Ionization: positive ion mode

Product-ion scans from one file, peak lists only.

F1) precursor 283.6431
70.0657/100%;
72.0813/74%;
85.0294/32%;
86.0609/8%;
97.0291/13%;
100.9918/9%;
112.0523/6%;
118.0872/25%;
128.9873/13%;
145.0504/18%;
150.0595/13%;
163.0612/57%;
164.0672/3%;
210.0807/12%

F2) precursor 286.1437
56.9656/7%;
68.0506/4%;
70.0656/85%;
72.0814/65%;
84.0815/100%;
85.0298/23%;
86.0612/6%;
89.0602/12%;
95.0608/34%;
97.0293/18%;
100.9920/11%;
102.1283/4%;
112.0515/8%;
128.9871/14%;
129.1034/12%;
134.0972/71%;
135.0998/3%;
136.0634/28%;
145.0507/12%;
150.0593/12%;
152.0578/20%;
156.0782/5%;
163.0613/32%;
210.0807/11%

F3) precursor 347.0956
70.0657/84%;
72.0813/62%;
84.0815/100%;
85.0294/34%;
89.0604/14%;
118.0872/21%;
133.0858/3%;
136.0634/28%;
145.0504/15%;
150.0595/11%;
163.0612/48%;
210.0807/10%;
325.1150/34%

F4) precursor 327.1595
84.9603/100%;
85.0298/44%;
89.0602/19%;
118.0873/22%;
145.0507/17%;
150.0593/18%;
163.0613/49%;
210.0807/17%;
325.1151/35%

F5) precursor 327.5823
56.9656/10%;
84.9603/100%;
85.0298/35%;
86.0612/9%;
89.0602/19%;
100.9920/17%;
110.9758/4%;
112.0515/8%;
118.0873/22%;
128.9871/22%;
145.0507/17%;
150.0593/18%;
163.0613/49%;
210.0807/17%;
325.1151/35%

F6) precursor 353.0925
70.0657/84%;
72.0813/62%;
84.0815/100%;
84.9603/80%;
85.0294/27%;
86.0609/8%;
89.0604/14%;
102.1281/4%;
118.0872/21%;
133.0858/3%;
136.0634/28%;
145.0504/15%;
150.0595/11%;
163.0612/48%;
210.0807/10%;
325.1150/34%

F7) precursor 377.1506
56.9656/5%;
70.0656/59%;
72.0814/45%;
83.0608/3%;
84.0450/100%;
84.0815/69%;
84.9603/46%;
86.0970/12%;
89.0602/9%;
95.0608/24%;
97.0293/12%;
100.9920/8%;
110.0721/28%;
112.0515/6%;
118.0873/15%;
128.9871/10%;
129.1034/9%;
130.0508/36%;
134.0972/49%;
136.0634/19%;
145.0507/8%;
150.0593/8%;
152.0578/14%;
156.0782/4%;
167.9981/8%;
210.0807/8%

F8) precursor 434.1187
89.0604/28%;
113.0710/5%;
118.0872/44%;
145.0504/31%;
163.0612/100%;
325.1150/72%;
326.1195/5%

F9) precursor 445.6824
84.9603/100%;
85.0298/35%;
86.0612/9%;
89.0602/19%;
118.0873/22%;
133.0865/6%;
145.0507/17%;
150.0593/18%;
163.0613/49%;
210.0807/17%;
325.1151/35%

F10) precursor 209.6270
66.0198/6%;
68.9829/15%;
70.0659/7%;
84.0814/29%;
84.9603/100%;
110.0718/3%;
155.9019/16%;
185.9127/7%

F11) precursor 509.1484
55.0550/4%;
72.0814/100%;
85.0298/45%;
89.0602/19%;
97.0293/28%;
100.9920/17%;
112.0515/11%;
118.0873/22%;
128.9871/22%;
145.0507/18%;
150.0593/18%;
163.0613/50%;
210.0807/17%;
325.1151/35%

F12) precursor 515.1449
84.9603/100%;
86.0609/9%;
118.0872/26%;
145.0504/19%;
163.0612/59%;
325.1150/43%;
487.1676/3%

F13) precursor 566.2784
55.0550/4%;
72.0814/100%;
85.0298/35%;
86.0612/9%;
89.0602/19%;
97.0293/28%;
100.9920/17%;
110.9758/4%;
112.0515/11%;
118.0873/22%;
128.9871/22%;
136.0634/43%;
145.0507/18%;
150.0593/18%;
163.0613/50%;
210.0807/17%;
325.1151/35%

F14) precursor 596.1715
84.9603/100%;
85.0294/33%;
86.0609/9%;
89.0604/17%;
118.0872/26%;
133.0858/4%;
145.0504/19%;
163.0612/59%;
210.0807/13%;
325.1150/43%;
487.1676/3%

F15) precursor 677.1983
84.9603/100%;
85.0294/42%;
118.0872/26%;
145.0504/19%;
163.0612/59%;
210.0807/13%;
325.1150/43%;
487.1676/3%

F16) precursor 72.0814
72.0814/100%

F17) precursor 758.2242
57.0707/6%;
84.9603/100%;
89.0604/17%;
118.0872/26%;
133.0858/4%;
145.0504/19%;
163.0612/59%;
164.0672/3%;
325.1150/43%;
487.1676/3%

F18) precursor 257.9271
66.0198/6%;
68.9829/15%;
70.0659/7%;
84.0814/29%;
84.9603/100%;
89.0605/3%;
110.0718/3%;
155.9019/16%;
185.9127/7%;
229.9059/13%

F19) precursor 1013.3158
70.0657/74%;
72.0813/55%;
84.0451/100%;
84.0815/88%;
84.9603/71%;
86.0972/14%;
89.0604/12%;
95.0609/27%;
97.0291/10%;
100.9918/7%;
102.1281/4%;
110.0721/24%;
112.0523/7%;
118.0872/19%;
128.9873/10%;
129.1034/10%;
133.0858/3%;
134.0972/55%;
136.0634/24%;
145.0504/13%;
150.0595/9%;
152.0575/15%;
163.0612/42%;
210.0807/9%;
325.1150/30%

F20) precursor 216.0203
56.9655/5%;
68.0505/3%;
70.0656/52%;
72.0814/41%;
83.0611/6%;
84.0450/100%;
84.0815/61%;
86.0970/13%;
89.0602/7%;
95.0608/25%;
97.0293/12%;
100.9919/7%;
110.0720/30%;
112.0514/4%;
119.0731/8%;
124.0877/5%;
128.9867/8%;
129.1032/9%;
130.0508/40%;
134.0971/48%;
136.0635/17%;
150.0593/6%;
152.0577/14%;
156.0778/6%;
167.9984/17%;
210.0805/6%

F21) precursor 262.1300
56.9655/5%;
68.0505/3%;
70.0656/50%;
72.0814/39%;
83.0611/6%;
84.0450/100%;
84.0815/58%;
89.0602/7%;
95.0608/24%;
97.0293/12%;
100.9919/7%;
110.0720/29%;
112.0514/4%;
119.0731/7%;
124.0877/5%;
128.9867/8%;
129.1032/9%;
130.0508/39%;
134.0971/46%;
136.0635/16%;
150.0593/6%;
152.0577/14%;
156.0778/5%;
210.0805/6%

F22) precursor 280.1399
56.9655/5%;
68.0505/3%;
70.0656/50%;
72.0814/39%;
83.0611/6%;
84.0450/100%;
84.0815/58%;
89.0602/7%;
95.0608/24%;
97.0293/12%;
100.9919/7%;
110.0720/29%;
112.0514/4%;
119.0731/7%;
124.0877/5%;
128.9867/8%;
129.1032/9%;
130.0508/39%;
134.0971/46%;
136.0635/16%;
150.0593/6%;
152.0577/14%;
156.0778/5%;
210.0805/6%

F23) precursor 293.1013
56.0505/3%;
56.9655/6%;
68.0505/4%;
70.0656/58%;
72.0814/46%;
83.0611/7%;
84.0450/100%;
84.0815/68%;
86.0970/15%;
95.0608/29%;
97.0293/14%;
102.0556/3%;
102.1285/3%;
110.0720/34%;
119.0731/9%;
124.0877/6%;
129.1032/11%;
130.0508/45%;
134.0971/54%;
135.0999/3%;
136.0635/19%;
140.0026/5%;
152.0577/16%;
156.0778/6%;
167.9984/19%

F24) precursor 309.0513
56.9655/5%;
68.0505/3%;
70.0656/52%;
72.0814/41%;
83.0611/6%;
84.0450/100%;
84.0815/61%;
89.0602/7%;
95.0608/25%;
97.0293/12%;
100.9919/7%;
110.0720/30%;
112.0514/4%;
119.0731/8%;
124.0877/5%;
128.9867/8%;
129.1032/9%;
130.0508/40%;
134.0971/48%;
136.0635/17%;
150.0593/6%;
152.0577/14%;
156.0778/6%;
210.0805/6%

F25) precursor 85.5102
55.0550/4%;
56.9655/10%;
68.0505/3%;
70.0656/100%;
72.0814/79%

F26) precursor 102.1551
56.0504/3%;
56.9654/4%;
70.0657/47%;
72.0814/35%;
83.0611/8%;
84.0450/100%;
84.0816/56%;
85.0310/8%;
86.0971/14%;
89.0603/5%;
95.0610/26%;
97.0291/11%

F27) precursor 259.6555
66.0198/6%;
68.9829/15%;
70.0659/7%;
84.0814/29%;
84.9603/100%;
89.0605/3%;
110.0718/3%;
155.9019/16%;
185.9127/7%;
229.9059/13%

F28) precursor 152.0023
55.0550/3%;
56.0504/6%;
56.9654/6%;
58.0662/3%;
68.0504/4%;
70.0657/85%;
71.0638/4%;
72.0814/63%;
74.0609/4%;
83.0611/14%;
84.0816/100%;
85.0310/14%;
89.0603/10%;
95.0610/47%;
97.0291/19%;
100.9917/9%;
102.0558/8%;
102.1284/6%;
110.0718/60%;
112.0515/5%;
119.0733/14%;
124.0877/13%;
128.9868/12%;
129.1031/13%;
134.0971/95%;
135.1002/7%;
136.0644/27%;
150.0595/8%

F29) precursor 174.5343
56.0504/3%;
56.9654/4%;
70.0657/47%;
72.0814/35%;
83.0611/8%;
84.0450/100%;
84.0816/56%;
86.0971/14%;
89.0603/5%;
95.0610/26%;
97.0291/11%;
100.9917/5%;
102.0558/4%;
102.1284/3%;
110.0718/34%;
119.0733/8%;
124.0877/7%;
128.9868/7%;
129.1031/7%;
130.0508/44%;
134.0971/53%;
135.1002/4%;
136.0644/15%;
140.0027/8%;
150.0595/5%;
152.0578/15%;
156.0775/8%;
167.9983/21%

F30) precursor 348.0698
56.0502/4%;
68.0504/3%;
70.0657/43%;
72.0813/31%;
83.0612/8%;
84.0449/100%;
84.0816/52%;
85.0322/6%;
86.0970/14%;
89.0606/5%;
95.0609/25%;
97.0292/9%;
100.9919/4%;
102.0557/4%;
110.0718/33%;
119.0732/8%;
124.0875/8%;
128.9870/5%;
129.1032/9%;
130.0508/45%;
134.0972/54%;
135.1002/4%;
136.0652/13%;
140.0026/10%;
150.0593/3%;
152.0579/15%;
156.0777/8%;
167.9980/21%

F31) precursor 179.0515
56.0504/3%;
56.9654/4%;
70.0657/47%;
72.0814/35%;
83.0611/8%;
84.0450/100%;
84.0816/56%;
86.0971/14%;
89.0603/5%;
95.0610/26%;
97.0291/11%;
100.9917/5%;
102.0558/4%;
102.1284/3%;
110.0718/34%;
119.0733/8%;
124.0877/7%;
128.9868/7%;
129.1031/9%;
130.0508/44%;
134.0971/53%;
135.1002/4%;
136.0644/15%;
140.0027/8%;
150.0595/5%;
152.0578/15%;
156.0775/8%;
167.9983/21%

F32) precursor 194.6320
56.0504/3%;
56.9654/4%;
70.0657/47%;
72.0814/35%;
83.0611/8%;
84.0450/100%;
84.0816/56%;
84.9604/30%;
86.0971/14%;
89.0603/5%;
95.0610/26%;
97.0291/11%;
100.9917/5%;
102.0558/4%;
110.0718/34%;
119.0733/8%;
124.0877/7%;
128.9868/7%;
129.1031/9%;
130.0508/44%;
134.0971/53%;
135.1002/4%;
136.0644/15%;
140.0027/8%;
150.0595/5%;
152.0578/15%;
156.0775/8%;
167.9983/21%

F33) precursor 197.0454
56.0504/3%;
56.9654/4%;
70.0657/47%;
72.0814/35%;
83.0611/8%;
84.0450/100%;
84.0816/56%;
84.9604/30%;
85.0310/8%;
86.0971/14%;
89.0603/5%;
95.0610/26%;
97.0291/11%;
100.9917/5%;
102.0558/4%;
110.0718/34%;
119.0733/8%;
124.0877/7%;
128.9868/7%;
129.1031/9%;
130.0508/44%;
134.0971/53%;
135.1002/4%;
136.0644/15%;
150.0595/5%;
152.0578/15%;
156.0775/8%;
167.9983/21%

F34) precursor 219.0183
56.0504/3%;
56.9654/4%;
70.0657/47%;
72.0814/35%;
83.0611/8%;
84.0450/100%;
84.0816/56%;
85.0310/8%;
89.0603/5%;
95.0610/26%;
97.0291/11%;
100.9917/5%;
102.0558/4%;
102.1284/3%;
110.0718/34%;
119.0733/8%;
124.0877/7%;
128.9868/7%;
129.1031/9%;
130.0508/44%;
134.0971/53%;
135.1002/4%;
140.0027/8%;
150.0595/5%;
152.0578/15%;
156.0775/8%;
167.9983/21%;
210.0800/4%

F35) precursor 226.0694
56.0504/3%;
56.9654/4%;
68.0504/4%;
70.0657/47%;
72.0814/35%;
83.0611/8%;
84.0450/100%;
84.0816/56%;
85.0310/8%;
89.0603/5%;
95.0610/26%;
97.0291/11%;
100.9917/5%;
102.0558/4%;
110.0718/34%;
119.0733/8%;
124.0877/7%;
128.9868/7%;
129.1031/9%;
130.0508/44%;
134.0971/53%;
135.1002/4%;
136.0644/15%;
150.0595/5%;
152.0578/15%;
156.0775/8%;
167.9983/21%;
210.0800/4%

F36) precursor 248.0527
56.9655/5%;
68.0505/3%;
70.0656/52%;
72.0814/41%;
83.0611/6%;
84.0450/100%;
84.0815/61%;
86.0970/13%;
89.0602/7%;
95.0608/25%;
97.0293/12%;
100.9919/7%;
110.0720/30%;
112.0514/4%;
119.0731/8%;
124.0877/5%;
128.9867/8%;
129.1032/9%;
130.0508/40%;
134.0971/48%;
136.0635/17%;
150.0593/6%;
152.0577/14%;
156.0778/6%;
210.0805/6%

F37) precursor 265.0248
56.0504/3%;
56.9654/4%;
68.0504/3%;
70.0657/47%;
72.0814/35%;
83.0611/8%;
84.0450/100%;
84.0816/56%;
85.0310/8%;
89.0603/5%;
95.0610/26%;
97.0291/11%;
100.9917/5%;
102.0558/4%;
102.1284/3%;
110.0718/34%;
119.0733/8%;
124.0877/7%;
128.9868/7%;
129.1031/9%;
130.0508/44%;
134.0971/53%;
135.1002/4%;
136.0644/15%;
150.0595/5%;
152.0578/15%;
156.0775/8%;
210.0800/4%

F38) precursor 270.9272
66.0198/6%;
68.9829/15%;
70.0659/7%;
84.0814/29%;
84.9603/100%;
110.0718/3%;
155.9019/16%;
185.9127/7%;
229.9059/13%

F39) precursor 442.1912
56.0504/3%;
56.9654/4%;
68.0504/4%;
70.0657/47%;
72.0814/35%;
83.0611/8%;
84.0450/100%;
84.0816/56%;
85.0310/8%;
86.0971/14%;
89.0603/5%;
95.0610/26%;
97.0291/11%;
100.9917/5%;
102.0558/4%;
110.0718/34%;
119.0733/8%;
124.0877/7%;
128.9868/7%;
129.1031/9%;
130.0508/44%;
134.0971/53%;
135.1002/4%;
136.0644/15%;
150.0595/5%;
152.0578/15%;
156.0775/8%;
210.0800/4%

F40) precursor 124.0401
56.0502/4%;
70.0657/43%;
72.0813/31%;
82.0542/3%;
83.0612/8%;
84.0449/100%;
84.0816/52%;
85.0322/6%;
89.0606/5%;
95.0609/25%;
97.0292/9%;
100.9919/4%;
102.0557/4%;
110.0718/33%;
119.0732/8%

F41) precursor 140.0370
56.0502/4%;
68.0504/3%;
70.0657/43%;
72.0813/31%;
82.0542/3%;
83.0612/8%;
84.0449/100%;
84.0816/52%;
84.9603/23%;
86.0970/14%;
89.0606/5%;
95.0609/25%;
97.0292/9%;
100.9919/4%;
102.0557/4%;
110.0718/33%;
119.0732/8%;
124.0875/8%;
128.9870/5%;
129.1032/9%;
130.0508/45%;
134.0972/54%;
135.1002/4%;
136.0652/13%

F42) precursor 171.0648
56.0502/4%;
70.0657/43%;
72.0813/31%;
82.0542/3%;
83.0612/8%;
84.0449/100%;
84.0816/52%;
85.0322/6%;
89.0606/5%;
95.0609/25%;
97.0292/9%;
100.9919/4%;
102.0557/4%;
110.0718/33%;
119.0732/8%;
124.0875/8%;
128.9870/5%;
129.1032/9%;
130.0508/45%;
134.0972/54%;
135.1002/4%;
140.0026/10%;
150.0593/3%;
152.0579/15%;
156.0777/8%;
167.9980/21%

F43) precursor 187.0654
56.0502/8%;
68.0504/3%;
70.0657/43%;
72.0813/31%;
82.0542/3%;
83.0612/8%;
84.0449/100%;
84.0816/52%;
86.0970/14%;
89.0606/5%;
95.0609/25%;
97.0292/9%;
100.9919/4%;
102.0557/4%;
110.0718/33%;
119.0732/8%;
124.0875/8%;
128.9870/5%;
129.1032/9%;
130.0508/45%;
134.0972/54%;
135.1002/4%;
136.0652/13%;
140.0026/10%;
150.0593/3%;
152.0579/15%;
156.0777/8%;
167.9980/21%

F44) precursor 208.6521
56.0502/4%;
70.0657/43%;
72.0813/31%;
83.0612/8%;
84.0449/100%;
84.0816/52%;
85.0322/6%;
86.0970/14%;
89.0606/5%;
95.0609/25%;
97.0292/9%;
100.9919/4%;
102.0557/4%;
110.0718/33%;
119.0732/8%;
124.0875/8%;
128.9870/5%;
129.1032/9%;
130.0508/45%;
134.0972/54%;
135.1002/4%;
136.0652/13%;
150.0593/3%;
152.0579/15%;
156.0777/8%

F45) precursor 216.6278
56.0502/4%;
70.0657/43%;
72.0813/31%;
83.0612/8%;
84.0449/100%;
84.0816/52%;
84.9603/23%;
85.0322/6%;
86.0970/14%;
89.0606/5%;
95.0609/25%;
97.0292/9%;
100.9919/4%;
102.0557/4%;
110.0718/33%;
119.0732/8%;
124.0875/8%;
128.9870/5%;
129.1032/7%;
130.0508/45%;
134.0972/54%;
135.1002/4%;
136.0652/13%;
140.0026/10%;
150.0593/3%;
152.0579/15%;
156.0777/8%;
167.9980/21%

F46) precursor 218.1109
56.0502/4%;
68.0504/3%;
70.0657/43%;
72.0813/31%;
82.0542/3%;
83.0612/8%;
84.0449/100%;
84.0816/52%;
85.0322/6%;
86.0970/14%;
89.0606/5%;
95.0609/25%;
97.0292/9%;
100.9919/4%;
102.0557/4%;
110.0718/33%;
119.0732/8%;
124.0875/8%;
128.9870/5%;
129.1032/9%;
130.0508/45%;
134.0972/54%;
135.1002/4%;
136.0652/13%;
150.0593/3%;
152.0579/15%;
156.0777/8%;
167.9980/21%

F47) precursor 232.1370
56.0502/4%;
70.0657/43%;
72.0813/31%;
82.0542/3%;
83.0612/8%;
84.0449/100%;
84.0816/52%;
86.0970/14%;
89.0606/5%;
95.0609/25%;
97.0292/9%;
100.9919/4%;
102.0557/4%;
110.0718/33%;
119.0732/8%;
124.0875/8%;
128.9870/5%;
129.1032/9%;
130.0508/45%;
134.0972/54%;
135.1002/4%;
136.0652/13%;
140.0026/10%;
152.0579/15%;
156.0777/8%;
167.9980/21%

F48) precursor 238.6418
56.0502/8%;
68.0504/3%;
70.0657/43%;
72.0813/31%;
83.0612/8%;
84.0449/100%;
84.0816/52%;
84.9603/23%;
86.0970/14%;
89.0606/5%;
95.0609/25%;
97.0292/9%;
100.9919/4%;
102.0557/4%;
110.0718/33%;
119.0732/8%;
124.0875/8%;
128.9870/5%;
129.1032/9%;
130.0508/45%;
134.0972/54%;
135.1002/4%;
136.0652/13%;
140.0026/10%;
150.0593/3%;
152.0579/15%;
156.0777/8%;
167.9980/21%

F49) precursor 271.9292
66.0198/6%;
68.9829/15%;
70.0659/7%;
84.0814/29%;
84.9603/100%;
110.0718/3%;
155.9019/16%;
185.9127/7%;
229.9059/13%

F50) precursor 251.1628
56.0502/8%;
68.0504/3%;
70.0657/43%;
72.0813/31%;
82.0542/3%;
83.0612/8%;
84.0449/100%;
84.0816/52%;
86.0970/14%;
89.0606/5%;
95.0609/25%;
97.0292/9%;
100.9919/4%;
102.0557/4%;
110.0718/33%;
119.0732/8%;
124.0875/8%;
128.9870/5%;
129.1032/9%;
130.0508/45%;
134.0972/54%;
135.1002/4%;
136.0652/13%;
140.0026/10%;
150.0593/3%;
152.0579/15%;
156.0777/8%;
167.9980/21%

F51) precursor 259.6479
56.0502/8%;
68.0504/3%;
70.0657/43%;
72.0813/31%;
82.0542/3%;
83.0612/8%;
84.0449/100%;
84.0816/52%;
86.0970/14%;
89.0606/5%;
95.0609/25%;
97.0292/9%;
100.9919/4%;
102.0557/4%;
110.0718/33%;
119.0732/8%;
124.0875/8%;
128.9870/5%;
129.1032/9%;
130.0508/45%;
134.0972/54%;
135.1002/4%;
136.0652/13%;
140.0026/10%;
150.0593/3%;
152.0579/15%;
156.0777/8%;
167.9980/21%
